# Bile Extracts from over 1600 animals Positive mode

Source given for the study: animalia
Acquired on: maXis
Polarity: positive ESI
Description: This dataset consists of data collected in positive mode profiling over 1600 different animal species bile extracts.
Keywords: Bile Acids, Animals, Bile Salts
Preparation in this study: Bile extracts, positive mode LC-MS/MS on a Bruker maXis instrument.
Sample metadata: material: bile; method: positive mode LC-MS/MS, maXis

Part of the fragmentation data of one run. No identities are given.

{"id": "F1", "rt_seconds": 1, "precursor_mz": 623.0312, "mz_array": [623.0333, 558.0180, 541.0092, 540.0054, 478.9814, 477.9881, 475.9928, 457.9826, 455.9877, 415.9711, 413.9772, 395.9650, 393.9694, 373.9648, 353.9523, 351.9603, 333.9509, 331.9529, 329.9586, 291.9410, 289.9397, 269.9360], "intensity_array": [933, 371, 121, 1000, 51, 389, 235, 70, 180, 159, 139, 49, 257, 48, 47, 92, 47, 118, 51, 51, 56, 53]}

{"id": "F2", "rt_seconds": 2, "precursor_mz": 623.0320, "mz_array": [623.0340, 558.0156, 541.0093, 540.0059, 478.9860, 477.9883, 475.9914, 457.9810, 455.9882, 415.9737, 413.9749, 393.9703, 373.9638, 353.9570, 351.9603, 331.9539, 329.9561, 291.9399, 290.9275, 289.9429, 269.9403, 125.9920], "intensity_array": [905, 347, 130, 1000, 56, 383, 244, 73, 200, 154, 148, 235, 45, 62, 91, 142, 47, 51, 50, 76, 47, 54]}

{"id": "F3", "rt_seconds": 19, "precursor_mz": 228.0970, "mz_array": [220.9735, 209.1236, 202.9884, 190.9606, 181.0902, 176.0140, 164.1116, 154.9669, 154.0698, 126.0831, 125.0658, 116.0623, 114.0629, 113.0348, 112.0494, 110.0539, 95.0217], "intensity_array": [56, 76, 60, 99, 57, 53, 54, 64, 53, 55, 106, 55, 61, 58, 1000, 71, 135]}

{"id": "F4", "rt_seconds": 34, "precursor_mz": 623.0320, "mz_array": [623.0323, 559.0215, 558.0159, 541.0107, 540.0057, 478.9888, 477.9901, 475.9922, 457.9817, 455.9879, 415.9716, 413.9741, 393.9698, 353.9573, 351.9595, 333.9497, 331.9504, 329.9586, 291.9408, 290.9280, 289.9428, 269.9367], "intensity_array": [925, 51, 324, 147, 1000, 66, 429, 251, 70, 195, 151, 155, 241, 69, 119, 58, 137, 55, 49, 56, 100, 44]}

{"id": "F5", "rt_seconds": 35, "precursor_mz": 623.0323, "mz_array": [623.0323, 559.0124, 558.0172, 541.0081, 540.0073, 477.9882, 475.9937, 457.9847, 455.9878, 415.9725, 413.9746, 395.9624, 393.9697, 373.9641, 353.9562, 351.9605, 333.9494, 331.9535, 290.9289, 289.9442, 269.9389, 125.9920], "intensity_array": [856, 44, 299, 114, 1000, 373, 224, 70, 188, 142, 136, 49, 236, 49, 50, 83, 42, 97, 47, 77, 47, 47]}

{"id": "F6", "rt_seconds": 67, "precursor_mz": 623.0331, "mz_array": [623.0315, 559.0200, 558.0158, 541.0103, 540.0057, 478.9852, 477.9890, 475.9937, 457.9835, 455.9883, 415.9717, 413.9773, 393.9686, 373.9622, 353.9552, 351.9589, 333.9473, 331.9513, 309.9502, 291.9348, 289.9428, 269.9348], "intensity_array": [894, 56, 358, 154, 1000, 68, 422, 244, 78, 214, 185, 168, 232, 52, 65, 114, 45, 152, 42, 47, 72, 42]}

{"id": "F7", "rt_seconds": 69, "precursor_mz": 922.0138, "mz_array": [922.0136, 791.0023, 790.9473, 789.9843, 745.2192, 729.9377, 677.9372, 603.5173, 534.6629, 301.1398], "intensity_array": [1000, 13, 10, 31, 8, 8, 15, 10, 9, 20]}

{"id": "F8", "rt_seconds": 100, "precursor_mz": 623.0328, "mz_array": [623.0316, 558.0160, 541.0089, 540.0048, 478.9796, 477.9890, 475.9934, 457.9786, 455.9865, 415.9743, 413.9760, 393.9698, 353.9544, 351.9602, 331.9534, 311.9484, 291.9405, 290.9278, 289.9416, 287.9469, 269.9352, 125.9904], "intensity_array": [989, 378, 133, 1000, 67, 456, 268, 65, 222, 153, 180, 247, 54, 95, 134, 47, 54, 72, 87, 46, 59, 60]}

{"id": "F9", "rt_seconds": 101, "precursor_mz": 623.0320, "mz_array": [623.0324, 559.0195, 558.0176, 541.0096, 540.0062, 478.9834, 477.9889, 475.9921, 457.9817, 455.9872, 415.9732, 413.9760, 393.9712, 373.9639, 353.9515, 351.9594, 333.9442, 331.9510, 291.9415, 289.9430, 269.9366, 125.9923], "intensity_array": [990, 47, 395, 118, 1000, 49, 422, 273, 83, 204, 168, 163, 254, 55, 58, 102, 60, 129, 51, 74, 55, 52]}

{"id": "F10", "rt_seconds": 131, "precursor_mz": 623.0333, "mz_array": [623.0330, 559.0179, 558.0150, 541.0084, 540.0059, 478.9905, 477.9890, 475.9955, 457.9876, 455.9873, 415.9721, 413.9793, 395.9654, 393.9694, 373.9678, 353.9538, 351.9588, 331.9535, 289.9440, 287.9487, 269.9346, 125.9921], "intensity_array": [963, 53, 334, 130, 1000, 60, 412, 233, 78, 233, 138, 157, 54, 239, 49, 65, 104, 129, 87, 46, 48, 54]}

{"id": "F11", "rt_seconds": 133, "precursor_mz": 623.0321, "mz_array": [623.0335, 559.0240, 558.0147, 541.0098, 540.0069, 478.9874, 477.9890, 475.9937, 457.9838, 455.9873, 415.9720, 413.9767, 395.9673, 393.9714, 373.9654, 353.9556, 351.9602, 331.9539, 329.9564, 290.9276, 289.9454, 287.9488], "intensity_array": [916, 49, 365, 136, 1000, 52, 445, 273, 67, 224, 159, 163, 49, 247, 51, 57, 107, 121, 49, 47, 93, 49]}

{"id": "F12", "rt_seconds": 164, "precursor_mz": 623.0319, "mz_array": [623.0323, 558.0167, 541.0099, 540.0057, 478.9894, 477.9919, 475.9940, 457.9818, 455.9859, 415.9706, 413.9753, 393.9702, 373.9646, 353.9520, 351.9592, 349.9635, 333.9503, 331.9538, 329.9604, 289.9428, 287.9478, 269.9359], "intensity_array": [896, 361, 123, 1000, 49, 445, 218, 91, 192, 154, 145, 225, 46, 47, 82, 45, 56, 117, 49, 95, 65, 51]}

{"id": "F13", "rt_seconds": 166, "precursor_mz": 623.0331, "mz_array": [623.0305, 559.0170, 558.0162, 541.0068, 540.0055, 478.9893, 477.9897, 475.9947, 457.9857, 455.9879, 415.9726, 413.9754, 395.9661, 393.9692, 373.9613, 353.9527, 351.9601, 333.9482, 331.9544, 291.9360, 289.9410, 269.9348], "intensity_array": [954, 52, 334, 112, 1000, 58, 463, 242, 83, 254, 142, 160, 54, 227, 47, 59, 85, 50, 117, 53, 66, 43]}

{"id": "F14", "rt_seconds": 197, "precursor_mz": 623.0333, "mz_array": [623.0319, 558.0187, 541.0103, 540.0072, 478.9859, 477.9895, 475.9916, 457.9850, 455.9865, 415.9709, 413.9761, 393.9698, 353.9543, 351.9598, 333.9514, 331.9531, 311.9472, 291.9385, 290.9262, 289.9423, 287.9501], "intensity_array": [869, 270, 113, 1000, 55, 365, 207, 67, 178, 151, 144, 199, 45, 81, 40, 119, 41, 44, 46, 84, 40]}

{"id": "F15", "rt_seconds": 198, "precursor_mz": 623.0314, "mz_array": [623.0331, 558.0155, 541.0085, 540.0056, 478.9823, 477.9897, 475.9923, 457.9855, 455.9882, 415.9733, 413.9773, 395.9639, 393.9689, 353.9503, 351.9601, 331.9522, 329.9532, 311.9486, 291.9411, 290.9283, 289.9409, 269.9362], "intensity_array": [988, 352, 136, 1000, 64, 423, 257, 90, 231, 134, 185, 54, 295, 58, 84, 149, 47, 51, 49, 47, 73, 48]}

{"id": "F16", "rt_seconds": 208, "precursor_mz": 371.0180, "mz_array": [365.9787, 362.0347, 361.0426, 345.0279, 344.0336, 343.0232, 342.9303, 325.0085, 307.0079, 290.0061, 288.9903, 266.9877, 255.9567, 252.9776, 251.0385, 249.9870, 248.9838, 231.9724, 230.9658, 213.9696, 194.9396, 187.0289], "intensity_array": [50, 60, 133, 66, 159, 1000, 47, 87, 147, 44, 82, 252, 66, 54, 75, 55, 688, 75, 65, 50, 65, 124]}

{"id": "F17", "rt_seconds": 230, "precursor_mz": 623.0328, "mz_array": [623.0314, 559.0197, 558.0175, 541.0079, 540.0059, 477.9886, 475.9949, 457.9886, 455.9867, 415.9754, 413.9755, 395.9709, 393.9719, 353.9514, 351.9612, 333.9494, 331.9536, 329.9607, 291.9380, 289.9427, 269.9370, 125.9906], "intensity_array": [892, 47, 379, 118, 1000, 398, 242, 70, 207, 146, 191, 52, 266, 73, 105, 43, 134, 49, 47, 67, 67, 48]}

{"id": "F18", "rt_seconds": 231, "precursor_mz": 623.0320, "mz_array": [623.0316, 559.0235, 558.0159, 541.0120, 540.0045, 477.9898, 475.9938, 457.9849, 455.9869, 415.9732, 413.9783, 395.9684, 393.9710, 373.9614, 353.9556, 351.9566, 333.9492, 331.9548, 291.9392, 289.9425, 287.9481, 204.9734], "intensity_array": [865, 43, 342, 114, 1000, 392, 219, 59, 212, 145, 139, 56, 243, 56, 49, 72, 44, 116, 53, 77, 43, 46]}

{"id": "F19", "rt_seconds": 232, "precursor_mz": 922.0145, "mz_array": [922.0135, 790.9510, 790.0009, 678.0068, 247.0484], "intensity_array": [1000, 10, 20, 10, 10]}

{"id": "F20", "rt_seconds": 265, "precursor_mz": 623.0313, "mz_array": [623.0316, 558.0170, 541.0073, 540.0051, 478.9891, 477.9904, 475.9950, 457.9822, 455.9875, 415.9724, 413.9755, 411.9796, 395.9618, 393.9712, 391.9790, 353.9547, 351.9599, 333.9506, 331.9522, 329.9617, 289.9402, 269.9377], "intensity_array": [973, 327, 120, 1000, 67, 422, 234, 47, 177, 154, 152, 46, 50, 214, 46, 53, 87, 55, 122, 57, 66, 55]}

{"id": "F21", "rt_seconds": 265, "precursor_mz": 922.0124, "mz_array": [922.0163, 789.9769, 677.9883, 352.9390, 298.9852, 185.0392], "intensity_array": [1000, 30, 25, 14, 13, 16]}

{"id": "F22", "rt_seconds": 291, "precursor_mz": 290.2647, "mz_array": [272.2638, 272.2234, 247.9073, 244.2571, 243.2492, 243.1933, 242.2450, 242.1838, 122.0790, 118.0778, 115.9538, 108.0853, 104.0747], "intensity_array": [69, 44, 44, 57, 151, 81, 1000, 94, 56, 61, 43, 57, 45]}

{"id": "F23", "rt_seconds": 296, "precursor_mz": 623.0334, "mz_array": [623.0330, 558.0178, 541.0076, 540.0071, 478.9816, 477.9874, 475.9949, 457.9797, 455.9893, 415.9738, 413.9779, 393.9694, 373.9644, 354.9406, 353.9537, 351.9570, 331.9525, 311.9471, 289.9418, 287.9467], "intensity_array": [940, 330, 113, 1000, 51, 384, 239, 58, 220, 117, 143, 247, 47, 41, 46, 82, 123, 44, 64, 45]}

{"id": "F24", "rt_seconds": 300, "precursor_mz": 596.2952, "mz_array": [596.2911, 579.3160, 578.2965, 560.2618, 522.2975, 464.9869, 399.9054, 339.2625, 299.9932, 258.0080, 257.0275, 256.0141, 238.0067, 199.9908], "intensity_array": [1000, 55, 143, 41, 40, 36, 44, 41, 43, 36, 53, 110, 81, 94]}

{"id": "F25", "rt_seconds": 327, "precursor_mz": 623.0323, "mz_array": [623.0344, 559.0184, 558.0186, 541.0079, 540.0081, 478.9869, 477.9916, 475.9951, 457.9808, 455.9868, 415.9730, 413.9726, 395.9711, 393.9708, 373.9568, 353.9568, 352.9493, 351.9573, 331.9544, 329.9563, 291.9413, 290.9263], "intensity_array": [931, 48, 325, 119, 1000, 42, 357, 219, 81, 200, 97, 128, 57, 200, 65, 65, 44, 99, 116, 47, 44, 71]}

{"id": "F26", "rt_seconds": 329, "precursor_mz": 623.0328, "mz_array": [623.0309, 559.0201, 558.0184, 541.0035, 540.0072, 477.9882, 475.9944, 457.9821, 455.9860, 415.9743, 413.9746, 411.9868, 393.9677, 373.9576, 353.9553, 351.9592, 331.9518, 311.9430, 291.9365, 289.9424, 269.9383, 125.9925], "intensity_array": [935, 57, 345, 92, 1000, 408, 205, 72, 221, 148, 121, 48, 238, 46, 57, 89, 70, 44, 46, 61, 58, 45]}

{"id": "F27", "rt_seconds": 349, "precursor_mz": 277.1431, "mz_array": [204.0735, 203.0703, 186.0627, 185.0600], "intensity_array": [146, 1000, 60, 367]}

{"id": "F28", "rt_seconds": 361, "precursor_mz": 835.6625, "mz_array": [530.0942, 529.5974, 519.0974, 518.5933, 518.0925, 510.5919, 510.0880, 509.5881, 509.0868, 373.0668, 365.0592, 364.0601, 355.0578], "intensity_array": [47, 62, 90, 291, 471, 51, 207, 676, 1000, 303, 49, 459, 133]}

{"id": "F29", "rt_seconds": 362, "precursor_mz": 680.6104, "mz_array": [369.0753, 368.0780, 357.1646, 354.0439, 352.0697, 351.0646, 350.0627, 349.0575, 327.0790, 245.0815], "intensity_array": [83, 50, 141, 52, 190, 687, 1000, 638, 99, 48]}

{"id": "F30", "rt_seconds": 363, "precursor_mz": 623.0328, "mz_array": [623.0332, 558.0182, 541.0051, 540.0072, 478.9911, 477.9894, 475.9953, 457.9799, 455.9878, 415.9740, 413.9795, 395.9693, 393.9709, 373.9658, 353.9551, 351.9565, 333.9450, 331.9531, 329.9602, 291.9307, 289.9424, 204.9726], "intensity_array": [927, 357, 114, 1000, 57, 433, 210, 48, 210, 113, 149, 44, 253, 72, 46, 121, 43, 98, 66, 52, 116, 40]}

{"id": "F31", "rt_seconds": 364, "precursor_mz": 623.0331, "mz_array": [623.0291, 558.0178, 541.0073, 540.0080, 478.9696, 477.9891, 475.9911, 457.9837, 455.9869, 415.9736, 413.9743, 395.9698, 393.9710, 353.9544, 351.9588, 331.9562, 329.9582, 311.9392, 309.9490, 290.9255, 289.9411, 269.9321], "intensity_array": [867, 291, 118, 1000, 49, 354, 223, 89, 234, 138, 169, 54, 224, 44, 77, 104, 42, 45, 74, 51, 75, 47]}

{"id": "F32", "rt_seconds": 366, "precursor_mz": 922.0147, "mz_array": [922.0183, 716.6665, 677.9816, 652.7298, 422.9735, 378.7578, 349.0540, 349.0188, 147.0837], "intensity_array": [1000, 44, 46, 41, 46, 44, 210, 78, 48]}

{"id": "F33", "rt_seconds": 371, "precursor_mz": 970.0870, "mz_array": [644.9890, 644.0150, 367.0765, 350.0617, 349.0591], "intensity_array": [53, 275, 52, 141, 1000]}

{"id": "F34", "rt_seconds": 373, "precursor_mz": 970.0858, "mz_array": [646.0321, 644.0240, 643.8717, 351.0441, 350.0589, 350.0093, 349.0569], "intensity_array": [43, 239, 52, 48, 151, 47, 1000]}

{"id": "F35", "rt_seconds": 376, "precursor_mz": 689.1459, "mz_array": [381.0739, 367.0634, 366.1412, 365.1324, 364.0799, 363.0733, 351.0664, 350.0667, 349.0595], "intensity_array": [42, 45, 94, 411, 202, 1000, 58, 112, 651]}

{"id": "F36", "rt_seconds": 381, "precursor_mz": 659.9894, "mz_array": [385.1996, 349.0372, 348.9448, 337.1023, 336.2134, 336.1233, 335.2521, 335.1217, 334.9706, 299.1006, 245.0756, 149.0116], "intensity_array": [51, 84, 45, 124, 40, 366, 48, 1000, 47, 43, 63, 42]}

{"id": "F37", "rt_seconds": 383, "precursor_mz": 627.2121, "mz_array": [349.0582, 302.1442, 301.1400], "intensity_array": [111, 170, 1000]}

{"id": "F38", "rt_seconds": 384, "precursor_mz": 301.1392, "mz_array": [299.1698, 289.0818, 282.2796, 274.0713, 271.0930, 271.0725, 271.0427, 253.0781, 238.9745, 235.0560, 227.1247, 220.0074, 215.0289, 202.0285, 169.0624, 167.0524, 166.0426, 165.0332, 150.0291, 149.0503, 149.0240, 131.0376], "intensity_array": [453, 364, 289, 298, 902, 995, 418, 1000, 360, 329, 315, 302, 435, 400, 284, 338, 338, 449, 289, 422, 311, 280]}

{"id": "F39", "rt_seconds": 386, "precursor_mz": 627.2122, "mz_array": [624.0354, 349.0585, 302.1423, 301.1396], "intensity_array": [52, 115, 181, 1000]}

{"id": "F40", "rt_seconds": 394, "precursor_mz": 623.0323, "mz_array": [623.0304, 558.0175, 541.0021, 540.0065, 478.9846, 477.9879, 475.9926, 457.9799, 455.9908, 415.9726, 413.9708, 395.9718, 393.9696, 373.9684, 353.9553, 351.9596, 331.9528, 301.1356, 289.9393, 287.9505, 245.9383, 125.9922], "intensity_array": [808, 397, 116, 1000, 65, 467, 268, 101, 233, 147, 180, 63, 243, 86, 54, 112, 195, 65, 125, 53, 84, 71]}

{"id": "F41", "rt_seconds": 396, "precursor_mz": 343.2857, "mz_array": [341.2691, 328.0798, 327.0777, 327.0079, 301.1338, 264.2738, 233.0377, 229.0918, 184.0738, 153.0576, 98.9834], "intensity_array": [62, 125, 1000, 68, 149, 54, 54, 45, 153, 70, 56]}

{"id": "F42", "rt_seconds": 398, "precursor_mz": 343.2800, "mz_array": [341.2466, 341.1844, 334.9904, 328.0721, 327.0764, 301.1417, 297.0620, 271.0890, 264.2611, 247.0339, 244.2193, 244.0546, 233.0292, 184.0788], "intensity_array": [102, 59, 80, 115, 1000, 139, 56, 65, 113, 80, 59, 54, 164, 86]}

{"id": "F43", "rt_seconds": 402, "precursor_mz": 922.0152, "mz_array": [922.0217, 676.7170, 638.3163, 603.5198, 340.9484, 302.1400, 301.1453, 299.1603, 226.9487, 202.1546, 158.9627, 146.9798], "intensity_array": [1000, 44, 34, 34, 33, 95, 483, 36, 54, 37, 35, 74]}

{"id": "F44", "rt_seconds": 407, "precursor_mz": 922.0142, "mz_array": [922.0156, 789.9904, 644.0089, 557.0731, 542.4927, 453.9515, 316.0251, 302.1446, 301.1365, 277.9588], "intensity_array": [1000, 68, 37, 35, 37, 43, 37, 92, 279, 38]}

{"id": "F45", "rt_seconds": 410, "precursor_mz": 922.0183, "mz_array": [922.0075, 789.9423, 677.9800, 516.2264, 504.7777, 400.8773, 368.7474, 326.0016, 310.1862, 302.1177, 301.1393], "intensity_array": [1000, 34, 41, 34, 39, 40, 35, 39, 43, 42, 400]}

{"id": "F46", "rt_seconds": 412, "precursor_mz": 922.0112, "mz_array": [922.0142, 703.4541, 456.7130, 396.2667, 301.1414, 281.0081, 216.9225, 146.9850], "intensity_array": [1000, 42, 40, 43, 479, 39, 51, 45]}

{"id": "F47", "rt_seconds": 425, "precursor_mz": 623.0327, "mz_array": [623.0291, 559.0186, 558.0132, 542.0085, 541.0051, 540.0063, 478.9933, 477.9891, 475.9935, 457.9778, 455.9889, 415.9710, 413.9777, 395.9665, 393.9692, 373.9630, 353.9584, 351.9531, 331.9538, 311.9477, 289.9431, 287.9485], "intensity_array": [966, 66, 355, 78, 151, 1000, 74, 398, 307, 88, 235, 188, 131, 76, 255, 62, 104, 87, 136, 64, 96, 66]}

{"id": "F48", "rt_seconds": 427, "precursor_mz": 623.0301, "mz_array": [623.0336, 558.0188, 541.0123, 540.0063, 478.9879, 477.9874, 475.9956, 457.9797, 455.9864, 415.9715, 413.9754, 395.9683, 393.9680, 373.9603, 353.9535, 351.9599, 333.9421, 331.9519, 329.9546, 309.9559, 290.9259, 289.9442], "intensity_array": [843, 402, 153, 1000, 85, 292, 310, 67, 247, 130, 201, 76, 267, 48, 62, 110, 55, 144, 62, 51, 66, 127]}

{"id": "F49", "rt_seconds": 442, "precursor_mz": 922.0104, "mz_array": [922.0148, 808.5750, 789.9582, 750.5262, 666.4777, 599.4706, 441.2439, 303.2358, 302.1479, 302.1213, 301.1438, 253.1958, 184.0804, 146.9839], "intensity_array": [1000, 61, 83, 59, 91, 62, 66, 72, 79, 55, 182, 60, 85, 100]}

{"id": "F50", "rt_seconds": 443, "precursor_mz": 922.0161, "mz_array": [922.0145, 808.5900, 803.4922, 789.9997, 778.5303, 752.2619, 677.9776, 625.5659, 623.5078, 603.5684, 601.4788, 578.5228, 502.8486, 444.8242, 398.8893, 325.0016, 316.0261, 315.0209, 301.1382, 226.9449, 184.0763, 146.9781], "intensity_array": [1000, 94, 64, 80, 56, 52, 55, 58, 56, 78, 52, 56, 50, 57, 50, 53, 50, 53, 203, 72, 73, 50]}

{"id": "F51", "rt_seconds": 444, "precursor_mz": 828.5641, "mz_array": [828.5656, 773.5124, 770.4831, 770.4341, 769.4782, 647.5168, 646.4792, 645.4912, 623.5015, 573.4850, 337.2733, 302.9373, 279.1595, 254.8030, 200.9503, 184.0707, 184.0188, 163.1402, 146.9811, 146.9492, 98.9812], "intensity_array": [41, 82, 62, 56, 99, 74, 160, 307, 116, 55, 45, 41, 41, 44, 42, 1000, 42, 42, 378, 52, 50]}

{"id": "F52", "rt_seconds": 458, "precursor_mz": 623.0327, "mz_array": [623.0285, 558.0133, 541.0136, 540.0041, 478.9732, 477.9901, 475.9953, 455.9879, 416.9629, 415.9672, 413.9751, 395.9654, 393.9683, 353.9569, 351.9608, 333.9482, 331.9568, 329.9622, 291.9372, 289.9466, 287.9485, 204.9745], "intensity_array": [834, 339, 142, 1000, 70, 421, 242, 152, 55, 129, 159, 61, 266, 67, 119, 86, 123, 53, 70, 89, 56, 78]}

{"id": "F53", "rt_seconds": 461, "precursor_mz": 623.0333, "mz_array": [623.0333, 558.0179, 541.0045, 540.0000, 493.9832, 477.9856, 475.9941, 457.9884, 455.9903, 415.9711, 415.9173, 413.9771, 411.9828, 395.9680, 393.9688, 351.9561, 333.9530, 331.9536, 329.9579, 289.9401, 204.9755, 125.9879], "intensity_array": [1000, 333, 137, 930, 65, 389, 262, 88, 230, 168, 88, 205, 68, 65, 235, 101, 69, 181, 84, 63, 69, 64]}

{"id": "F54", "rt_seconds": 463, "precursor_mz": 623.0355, "mz_array": [623.0322, 558.0108, 541.0223, 540.9888, 540.0060, 477.9898, 475.9937, 457.9930, 455.9859, 415.9746, 413.9779, 411.9867, 393.9659, 373.9698, 353.9551, 351.9583, 333.9409, 331.9523, 329.9547, 289.9413, 287.9470, 269.9354], "intensity_array": [973, 235, 112, 90, 1000, 552, 292, 81, 253, 177, 232, 58, 333, 85, 67, 91, 78, 124, 95, 140, 94, 80]}

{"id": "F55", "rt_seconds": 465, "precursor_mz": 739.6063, "mz_array": [600.5234, 600.4880, 599.5073, 599.4642, 597.4764, 575.5081, 557.4716, 556.5029, 383.2787, 381.2944, 311.2646, 269.1192, 239.2414, 198.8555, 185.0772, 184.0719, 183.9933, 164.0067, 146.9856, 137.1290, 120.9638, 105.0711], "intensity_array": [69, 58, 192, 146, 63, 72, 60, 109, 81, 500, 66, 58, 86, 63, 95, 1000, 62, 95, 69, 63, 78, 54]}

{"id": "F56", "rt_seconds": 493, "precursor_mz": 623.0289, "mz_array": [623.0332, 558.0202, 541.0010, 540.0125, 539.9130, 478.9905, 477.9884, 475.9909, 457.9857, 455.9923, 455.9589, 415.9714, 413.9728, 393.9612, 351.9536, 333.9517, 331.9529, 311.9489, 289.9510, 269.9407, 245.9375, 186.9634], "intensity_array": [1000, 286, 153, 985, 91, 80, 507, 349, 64, 313, 108, 170, 244, 306, 109, 98, 97, 85, 78, 91, 78, 61]}

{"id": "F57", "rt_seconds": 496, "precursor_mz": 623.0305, "mz_array": [623.0355, 558.0164, 541.0119, 540.0103, 478.9908, 477.9899, 477.9165, 475.9960, 475.9422, 457.9808, 455.9763, 455.9316, 415.9767, 415.9319, 413.9740, 393.9731, 351.9625, 331.9518, 331.9277, 311.9380, 289.9455, 287.9418], "intensity_array": [980, 319, 147, 1000, 73, 514, 77, 227, 97, 118, 170, 91, 154, 82, 161, 287, 103, 143, 90, 89, 98, 78]}

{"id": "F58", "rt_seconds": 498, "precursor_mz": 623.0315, "mz_array": [623.0326, 559.0242, 558.0161, 541.0175, 540.0028, 478.9913, 477.9864, 475.9961, 457.9821, 455.9850, 415.9749, 414.9760, 413.9719, 413.9311, 393.9721, 354.9609, 351.9664, 331.9497, 329.9603, 311.9508, 290.9285, 287.9385], "intensity_array": [908, 69, 329, 109, 1000, 89, 389, 244, 104, 276, 190, 94, 83, 69, 319, 93, 182, 220, 112, 107, 81, 77]}

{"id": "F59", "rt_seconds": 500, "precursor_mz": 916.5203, "mz_array": [804.5850, 783.5367, 782.5860, 782.5508, 781.5545, 780.5447, 780.4117, 754.5529, 723.4727, 722.4781, 722.3993, 721.4762, 599.4980, 598.4847, 597.4846, 597.3956, 575.4971, 467.2596, 226.9499, 184.0771, 171.1060, 146.9818], "intensity_array": [70, 154, 161, 164, 419, 1000, 73, 66, 170, 219, 102, 705, 77, 180, 562, 68, 292, 63, 99, 69, 67, 705]}

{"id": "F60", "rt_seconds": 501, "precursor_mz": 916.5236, "mz_array": [783.5560, 782.5674, 782.5325, 781.5555, 781.4506, 780.5499, 780.3875, 722.4917, 721.4653, 721.3726, 599.4730, 598.4857, 597.4965, 577.5031, 576.4864, 575.4985, 575.4485, 478.2694, 324.9974, 184.0684, 146.9830, 146.9230], "intensity_array": [60, 149, 155, 422, 75, 1000, 182, 243, 424, 59, 85, 142, 353, 59, 77, 123, 137, 54, 109, 93, 536, 48]}

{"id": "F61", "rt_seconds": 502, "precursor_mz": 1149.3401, "mz_array": [808.5793, 805.5322, 805.4670, 784.5593, 783.5860, 782.5608, 782.5230, 781.5427, 780.5540, 761.5399, 760.5814, 759.5716, 758.5745, 756.5504, 755.5235, 754.5220, 723.5231, 721.4787, 597.4931, 185.0783, 184.0697, 146.9865], "intensity_array": [90, 56, 49, 54, 68, 146, 103, 378, 1000, 58, 81, 205, 540, 86, 75, 190, 54, 111, 62, 61, 577, 87]}

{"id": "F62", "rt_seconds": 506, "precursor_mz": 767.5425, "mz_array": [759.5707, 758.5589, 721.4795, 627.5348, 597.4849, 185.0743, 184.0724, 164.0096, 146.9785], "intensity_array": [62, 146, 73, 71, 55, 43, 1000, 41, 122]}

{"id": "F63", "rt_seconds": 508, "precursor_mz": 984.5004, "mz_array": [848.5272, 814.5297, 810.6347, 782.5657, 781.5390, 780.5462, 754.5231, 747.5160, 722.4728, 722.4002, 721.4850, 667.4274, 598.4914, 597.4753, 577.5062, 575.4831, 514.7267, 465.2171, 200.9595, 184.0573, 155.1175, 146.9808], "intensity_array": [76, 52, 54, 189, 446, 1000, 63, 77, 326, 54, 378, 57, 162, 194, 80, 125, 71, 66, 54, 63, 63, 422]}
